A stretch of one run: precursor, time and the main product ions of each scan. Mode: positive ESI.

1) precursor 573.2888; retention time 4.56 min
mz | 83.0446 | 87.0417 | 143.1065 | 168.1120 | 221.1346 | 227.1279 | 399.2029 | 399.2540 | 571.2601 | 571.2996
norm. int. | 79 | 76 | 76 | 82 | 84 | 96 | 100 | 76 | 78 | 94

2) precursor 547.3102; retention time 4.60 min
mz | 157.0846 | 213.1092 | 355.2118 | 359.2092 | 373.2211 | 401.2162 | 511.2932 | 529.3023 | 530.3080 | 545.3401
norm. int. | 46 | 47 | 59 | 34 | 100 | 45 | 47 | 96 | 48 | 84

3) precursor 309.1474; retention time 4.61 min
mz | 107.0469 | 137.0581 | 147.0446 | 161.0569 | 162.0684 | 178.0745 | 226.0577 | 235.0762 | 250.1319 | 309.1505
norm. int. | 12 | 11 | 12 | 18 | 32 | 9 | 10 | 16 | 9 | 100

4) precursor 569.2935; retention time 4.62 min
mz | 125.0954 | 259.1703 | 381.1880 | 409.2175 | 410.2203 | 566.3336 | 566.3771 | 567.3097 | 567.3914 | 569.2928
norm. int. | 6 | 6 | 5 | 5 | 5 | 6 | 14 | 18 | 5 | 100

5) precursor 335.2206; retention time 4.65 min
mz | 126.1344 | 145.1056 | 151.0957 | 159.1202 | 201.0448 | 202.0050 | 319.2308 | 333.1647 | 333.2060 | 335.2160
norm. int. | 5 | 6 | 5 | 5 | 5 | 4 | 6 | 16 | 7 | 100

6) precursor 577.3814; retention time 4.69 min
mz | 177.1118 | 193.1212 | 213.1136 | 227.1290 | 245.1382 | 363.2167 | 401.2164 | 539.2858 | 557.3052 | 575.3177
norm. int. | 29 | 29 | 45 | 34 | 26 | 25 | 64 | 36 | 31 | 100

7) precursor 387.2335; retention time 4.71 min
mz | 115.0731 | 134.0889 | 165.0750 | 169.0905 | 261.2055 | 279.1860 | 352.2417 | 385.2130 | 385.3045 | 387.2364
norm. int. | 6 | 7 | 8 | 9 | 7 | 6 | 7 | 10 | 10 | 100

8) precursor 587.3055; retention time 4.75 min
mz | 89.0574 | 177.1104 | 227.1272 | 383.2084 | 399.2016 | 413.2187 | 415.2355 | 569.2966 | 570.2994 | 585.3180
norm. int. | 36 | 20 | 70 | 30 | 53 | 22 | 20 | 100 | 22 | 19

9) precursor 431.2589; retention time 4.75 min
mz | 133.0637 | 152.1227 | 184.1360 | 220.1798 | 229.0999 | 296.1348 | 297.1313 | 413.2321 | 429.3301 | 431.2565
norm. int. | 36 | 12 | 9 | 11 | 9 | 10 | 12 | 10 | 10 | 100

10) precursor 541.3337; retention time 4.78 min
mz | 125.0917 | 131.0667 | 133.0839 | 137.0812 | 207.1021 | 227.1618 | 290.6968 | 507.3523 | 539.2878 | 541.3286
norm. int. | 19 | 18 | 32 | 16 | 25 | 20 | 16 | 17 | 21 | 100

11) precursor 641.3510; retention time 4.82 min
mz | 89.0548 | 133.0857 | 199.1394 | 279.1743 | 567.2850 | 603.2780 | 638.3715 | 639.3347 | 639.4006 | 641.3522
norm. int. | 34 | 12 | 11 | 11 | 14 | 13 | 11 | 46 | 15 | 100

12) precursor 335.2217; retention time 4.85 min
mz | 89.0569 | 109.1002 | 201.1624 | 202.1659 | 247.1697 | 271.2085 | 272.2076 | 299.2090 | 333.2027 | 335.2182
norm. int. | 41 | 15 | 100 | 13 | 29 | 45 | 18 | 15 | 48 | 68

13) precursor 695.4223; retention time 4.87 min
mz | 133.0874 | 141.0914 | 283.0801 | 359.1821 | 391.2437 | 449.2562 | 692.0775 | 692.4136 | 693.3802 | 695.4210
norm. int. | 8 | 9 | 8 | 8 | 8 | 8 | 16 | 12 | 13 | 100

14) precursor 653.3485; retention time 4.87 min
mz | 89.0577 | 333.2051 | 335.1846 | 467.2313 | 495.2504 | 619.3740 | 650.3978 | 651.3082 | 651.3918 | 653.3438
norm. int. | 24 | 14 | 15 | 17 | 16 | 14 | 14 | 37 | 100 | 73

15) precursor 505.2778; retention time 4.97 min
mz | 317.1695 | 318.1754 | 344.2803 | 485.2785 | 485.3216 | 490.2955 | 502.3098 | 503.2956 | 503.3474 | 505.2749
norm. int. | 69 | 16 | 33 | 15 | 17 | 12 | 12 | 60 | 58 | 100

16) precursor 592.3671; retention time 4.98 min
mz | 171.0993 | 227.1294 | 245.1377 | 369.2225 | 387.2385 | 409.2181 | 415.2332 | 437.2051 | 539.3236 | 557.3347
norm. int. | 82 | 63 | 32 | 48 | 100 | 41 | 36 | 27 | 31 | 65

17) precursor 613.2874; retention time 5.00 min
mz | 85.0631 | 133.0840 | 177.1134 | 227.1273 | 245.0643 | 425.1837 | 599.3416 | 610.3354 | 611.3044 | 613.2911
norm. int. | 11 | 33 | 11 | 15 | 16 | 15 | 18 | 10 | 39 | 100

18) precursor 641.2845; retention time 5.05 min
mz | 227.0591 | 227.1266 | 245.0679 | 283.0809 | 453.1768 | 454.1824 | 638.3928 | 639.3417 | 639.3685 | 641.2847
norm. int. | 19 | 36 | 12 | 11 | 47 | 12 | 12 | 13 | 12 | 100

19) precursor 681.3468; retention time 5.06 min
mz | 89.0582 | 124.0786 | 173.1165 | 177.0582 | 267.1171 | 641.2892 | 679.3601 | 679.4089 | 679.4695 | 681.3450
norm. int. | 14 | 10 | 10 | 10 | 9 | 12 | 24 | 18 | 25 | 100

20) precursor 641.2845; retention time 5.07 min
mz | 133.0862 | 227.0571 | 227.1271 | 245.0690 | 263.0819 | 453.1760 | 454.1857 | 471.1912 | 639.3577 | 641.2856
norm. int. | 9 | 16 | 39 | 21 | 15 | 39 | 15 | 17 | 15 | 100

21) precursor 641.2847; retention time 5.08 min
mz | 133.0850 | 227.0599 | 227.1286 | 245.0676 | 263.0801 | 453.1820 | 454.1750 | 638.3570 | 639.3436 | 641.2835
norm. int. | 19 | 31 | 23 | 29 | 14 | 48 | 15 | 13 | 22 | 100

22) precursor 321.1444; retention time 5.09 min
mz | 125.0953 | 151.0771 | 161.0605 | 176.0830 | 203.1562 | 227.0651 | 245.0706 | 246.0803 | 263.0875 | 321.1477
norm. int. | 53 | 31 | 52 | 80 | 36 | 64 | 100 | 40 | 60 | 52

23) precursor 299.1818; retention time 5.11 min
mz | 105.0712 | 107.0849 | 113.0935 | 121.0991 | 125.0985 | 263.1982 | 279.2325 | 281.2110 | 297.2892 | 299.1828
norm. int. | 5 | 5 | 4 | 5 | 4 | 5 | 6 | 10 | 4 | 100

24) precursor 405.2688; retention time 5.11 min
mz | 148.1130 | 163.1513 | 177.0504 | 215.1447 | 258.0818 | 291.1240 | 323.1484 | 369.2276 | 403.2621 | 405.2689
norm. int. | 7 | 7 | 7 | 8 | 8 | 7 | 7 | 9 | 13 | 100

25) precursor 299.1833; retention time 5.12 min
mz | 99.0766 | 109.0934 | 123.0801 | 235.0434 | 253.1747 | 279.2426 | 280.2571 | 281.1953 | 297.2901 | 299.1832
norm. int. | 9 | 9 | 9 | 14 | 17 | 12 | 11 | 13 | 15 | 100

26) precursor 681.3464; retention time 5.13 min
mz | 177.1115 | 267.1222 | 323.1982 | 645.4092 | 678.3708 | 678.4323 | 679.3422 | 679.4050 | 679.4537 | 681.3437
norm. int. | 11 | 10 | 16 | 12 | 15 | 12 | 16 | 36 | 68 | 100

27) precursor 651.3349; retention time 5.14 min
mz | 133.0848 | 164.1098 | 177.1180 | 351.1835 | 403.2461 | 648.0558 | 649.3214 | 649.3526 | 649.4474 | 651.3400
norm. int. | 19 | 13 | 12 | 11 | 11 | 11 | 33 | 34 | 12 | 100

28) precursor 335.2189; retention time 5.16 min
mz | 107.0848 | 119.0561 | 141.0961 | 157.0850 | 180.9763 | 191.1432 | 211.1098 | 228.0944 | 333.1998 | 335.2210
norm. int. | 7 | 9 | 8 | 8 | 9 | 9 | 8 | 8 | 14 | 100

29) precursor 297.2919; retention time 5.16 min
mz | 84.9403 | 155.0023 | 157.1019 | 200.0919 | 245.2265 | 277.2186 | 279.1923 | 279.2315 | 280.2568 | 297.2881
norm. int. | 10 | 10 | 10 | 12 | 14 | 12 | 10 | 12 | 18 | 100

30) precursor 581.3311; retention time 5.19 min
mz | 89.0574 | 125.0953 | 157.0997 | 195.1114 | 210.1184 | 407.2481 | 421.2157 | 578.3423 | 579.3504 | 581.3284
norm. int. | 22 | 15 | 16 | 14 | 13 | 15 | 13 | 34 | 41 | 100

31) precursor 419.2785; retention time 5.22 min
mz | 95.0823 | 196.0746 | 232.1333 | 329.1910 | 356.1823 | 377.1964 | 391.2543 | 417.2296 | 417.2585 | 419.2739
norm. int. | 6 | 5 | 5 | 5 | 5 | 5 | 5 | 9 | 13 | 100

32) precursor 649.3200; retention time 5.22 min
mz | 102.0645 | 133.0832 | 213.1119 | 337.1057 | 365.2222 | 461.2138 | 646.3958 | 647.3574 | 647.3864 | 649.3212
norm. int. | 5 | 14 | 5 | 9 | 6 | 7 | 6 | 12 | 12 | 100

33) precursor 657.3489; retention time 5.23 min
mz | 89.0565 | 133.0843 | 177.1117 | 227.1275 | 397.2197 | 469.2372 | 470.2419 | 621.3228 | 655.3543 | 657.3557
norm. int. | 36 | 33 | 37 | 100 | 25 | 57 | 23 | 32 | 28 | 32

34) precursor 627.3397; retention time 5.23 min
mz | 89.0574 | 213.1126 | 227.1290 | 401.2148 | 439.2267 | 542.0113 | 609.3245 | 610.3246 | 624.0345 | 625.3148
norm. int. | 24 | 30 | 51 | 29 | 41 | 24 | 30 | 26 | 100 | 51

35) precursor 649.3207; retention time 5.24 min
mz | 133.0839 | 175.1141 | 249.1073 | 461.2137 | 646.3990 | 647.3357 | 647.3910 | 647.4146 | 647.7321 | 649.3199
norm. int. | 5 | 4 | 9 | 5 | 5 | 11 | 9 | 9 | 4 | 100

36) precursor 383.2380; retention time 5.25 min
mz | 95.0481 | 121.1001 | 123.1150 | 124.0753 | 125.1033 | 131.0806 | 367.2581 | 381.2308 | 381.2678 | 383.2374
norm. int. | 13 | 14 | 11 | 12 | 12 | 26 | 14 | 14 | 15 | 100

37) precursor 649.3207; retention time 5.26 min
mz | 115.0725 | 133.0853 | 137.0933 | 173.1001 | 184.0706 | 221.1375 | 647.3564 | 647.4102 | 647.7268 | 649.3168
norm. int. | 15 | 15 | 18 | 11 | 11 | 18 | 24 | 28 | 18 | 100

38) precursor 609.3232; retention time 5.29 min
mz | 89.0581 | 133.0829 | 154.0826 | 426.3191 | 427.3252 | 427.3578 | 606.3632 | 606.4258 | 607.3085 | 609.3237
norm. int. | 13 | 13 | 12 | 23 | 14 | 11 | 12 | 14 | 58 | 100

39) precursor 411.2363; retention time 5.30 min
mz | 109.0995 | 123.1137 | 133.1016 | 183.1353 | 342.6992 | 375.2476 | 409.2510 | 409.3061 | 409.3454 | 411.2366
norm. int. | 7 | 8 | 8 | 7 | 7 | 7 | 12 | 8 | 8 | 100

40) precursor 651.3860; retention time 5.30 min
mz | 89.0550 | 184.0726 | 220.1298 | 333.2060 | 337.2020 | 463.2848 | 649.3300 | 649.3467 | 649.4465 | 651.3866
norm. int. | 14 | 10 | 9 | 11 | 11 | 10 | 29 | 31 | 41 | 100

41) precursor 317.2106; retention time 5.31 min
mz | 149.0931 | 157.1023 | 161.1307 | 197.1342 | 253.1917 | 263.2388 | 271.2075 | 281.2442 | 299.2604 | 317.2083
norm. int. | 5 | 4 | 4 | 5 | 10 | 7 | 10 | 5 | 7 | 100

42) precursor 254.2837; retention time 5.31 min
mz | 107.0832 | 119.0396 | 123.1150 | 136.0712 | 137.1286 | 139.1148 | 157.1270 | 159.0817 | 237.1638 | 254.2823
norm. int. | 8 | 9 | 8 | 9 | 8 | 10 | 8 | 10 | 7 | 100

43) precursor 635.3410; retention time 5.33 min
mz | 133.0853 | 171.1006 | 227.1263 | 249.1106 | 317.2105 | 393.2346 | 447.2349 | 632.3958 | 633.3727 | 635.3410
norm. int. | 8 | 6 | 6 | 6 | 12 | 5 | 8 | 7 | 14 | 100

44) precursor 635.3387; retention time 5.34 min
mz | 89.0591 | 199.1229 | 249.1091 | 319.2306 | 337.1150 | 409.2255 | 447.2356 | 475.2314 | 633.3666 | 635.3404
norm. int. | 3 | 3 | 13 | 5 | 3 | 4 | 4 | 4 | 12 | 100

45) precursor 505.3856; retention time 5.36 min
mz | 135.0807 | 225.0967 | 275.2153 | 350.3164 | 351.3204 | 441.2949 | 503.2375 | 503.2933 | 503.3315 | 505.3844
norm. int. | 6 | 36 | 5 | 100 | 24 | 5 | 6 | 11 | 21 | 87

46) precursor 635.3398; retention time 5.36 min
mz | 146.0883 | 155.1009 | 268.1608 | 410.2232 | 475.2240 | 632.3854 | 633.3289 | 633.3604 | 633.4174 | 635.3410
norm. int. | 9 | 11 | 9 | 10 | 11 | 9 | 21 | 32 | 16 | 100

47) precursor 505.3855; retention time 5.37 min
mz | 171.1134 | 225.0982 | 226.0985 | 350.3142 | 351.3170 | 352.3227 | 454.3365 | 503.2901 | 503.3336 | 505.3866
norm. int. | 6 | 26 | 8 | 60 | 15 | 5 | 5 | 17 | 18 | 100

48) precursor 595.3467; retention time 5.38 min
mz | 133.0842 | 149.0981 | 351.2149 | 407.2418 | 409.2322 | 592.3829 | 592.4620 | 593.3278 | 593.4572 | 595.3436
norm. int. | 9 | 6 | 6 | 6 | 7 | 8 | 10 | 30 | 7 | 100

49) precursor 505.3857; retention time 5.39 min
mz | 153.0978 | 207.1170 | 225.0984 | 317.1717 | 350.3160 | 351.3211 | 352.3242 | 471.3450 | 503.3138 | 505.3828
norm. int. | 5 | 5 | 36 | 7 | 100 | 24 | 9 | 8 | 19 | 88

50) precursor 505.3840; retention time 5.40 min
mz | 95.0841 | 211.1715 | 225.1021 | 264.2133 | 350.3169 | 351.3177 | 352.3223 | 503.2999 | 503.3414 | 505.3847
norm. int. | 5 | 6 | 19 | 6 | 65 | 20 | 7 | 14 | 21 | 100

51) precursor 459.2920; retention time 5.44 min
mz | 151.1489 | 160.1270 | 225.1698 | 299.2553 | 313.2119 | 423.2656 | 457.2541 | 457.2881 | 457.3154 | 459.2922
norm. int. | 4 | 4 | 3 | 4 | 3 | 3 | 3 | 6 | 5 | 100

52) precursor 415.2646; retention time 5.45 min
mz | 121.1013 | 188.1267 | 203.1144 | 207.0936 | 209.0438 | 258.0801 | 315.1884 | 385.0276 | 413.2820 | 415.2661
norm. int. | 5 | 5 | 4 | 5 | 5 | 4 | 5 | 4 | 5 | 100

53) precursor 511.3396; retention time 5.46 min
mz | 133.0798 | 137.0956 | 147.1154 | 191.1433 | 227.1480 | 237.1145 | 279.2245 | 508.2989 | 509.3287 | 511.3383
norm. int. | 4 | 4 | 4 | 4 | 3 | 5 | 3 | 5 | 4 | 100

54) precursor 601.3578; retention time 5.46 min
mz | 89.0582 | 171.1010 | 227.0889 | 227.1270 | 397.2254 | 413.2551 | 414.2588 | 583.3470 | 584.3644 | 599.3488
norm. int. | 39 | 82 | 38 | 81 | 59 | 100 | 59 | 69 | 40 | 87

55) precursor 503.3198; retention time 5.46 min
mz | 199.1691 | 225.0986 | 345.2044 | 350.3156 | 351.3185 | 428.2760 | 453.3339 | 501.2786 | 501.3263 | 503.3207
norm. int. | 9 | 16 | 6 | 61 | 10 | 6 | 8 | 19 | 15 | 100

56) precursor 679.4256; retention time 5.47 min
mz | 103.0734 | 133.0848 | 173.1145 | 184.0732 | 189.1260 | 451.2646 | 677.3449 | 677.3948 | 677.4433 | 679.4243
norm. int. | 4 | 5 | 4 | 9 | 4 | 5 | 8 | 8 | 9 | 100

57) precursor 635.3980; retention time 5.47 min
mz | 83.0471 | 189.1131 | 233.0649 | 361.2027 | 375.2010 | 597.3049 | 632.3360 | 633.3234 | 633.3638 | 635.3992
norm. int. | 6 | 5 | 6 | 6 | 5 | 6 | 10 | 15 | 25 | 100

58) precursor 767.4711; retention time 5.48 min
mz | 177.1127 | 199.1646 | 211.0957 | 227.1228 | 284.1947 | 315.1866 | 764.5247 | 765.3963 | 765.4415 | 767.4723
norm. int. | 3 | 6 | 4 | 4 | 3 | 3 | 3 | 6 | 19 | 100

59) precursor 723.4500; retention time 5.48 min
mz | 184.0670 | 199.1654 | 227.1302 | 283.1542 | 521.3472 | 569.3318 | 720.4443 | 721.3787 | 721.4393 | 723.4482
norm. int. | 7 | 5 | 5 | 5 | 5 | 6 | 5 | 15 | 12 | 100

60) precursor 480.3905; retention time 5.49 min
mz | 183.1054 | 199.1193 | 199.1666 | 200.1037 | 281.2999 | 282.3046 | 350.3177 | 351.3175 | 478.4203 | 480.3917
norm. int. | 5 | 5 | 13 | 10 | 6 | 6 | 60 | 20 | 15 | 100
